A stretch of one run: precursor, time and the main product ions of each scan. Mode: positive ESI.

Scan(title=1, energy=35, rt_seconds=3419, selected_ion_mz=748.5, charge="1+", ms2=[(731.3,30),(730.2,100),(608.4,22),(607.3,76),(590.4,16),(589.4,43)])

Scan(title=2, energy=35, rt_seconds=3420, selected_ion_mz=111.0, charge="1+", ms2=[(99.2,27),(90.6,100),(89.9,27)])

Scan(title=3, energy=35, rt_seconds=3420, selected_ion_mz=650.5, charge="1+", ms2=[(632.0,7),(604.0,5),(184.2,100)])

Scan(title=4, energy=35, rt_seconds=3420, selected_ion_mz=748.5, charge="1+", ms2=[(731.2,71),(730.3,100),(608.4,50),(607.3,80),(590.4,35),(589.4,36)])

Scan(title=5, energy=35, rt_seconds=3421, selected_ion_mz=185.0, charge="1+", ms2=[(176.1,4),(143.9,100),(141.0,79),(140.1,5)])

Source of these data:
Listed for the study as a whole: Physcomitrium patens, blank sample
MS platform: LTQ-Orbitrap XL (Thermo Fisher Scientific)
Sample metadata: treatment: control; strain: Gransden; organism: Physcomitrium patens; tissue: gametophore
Data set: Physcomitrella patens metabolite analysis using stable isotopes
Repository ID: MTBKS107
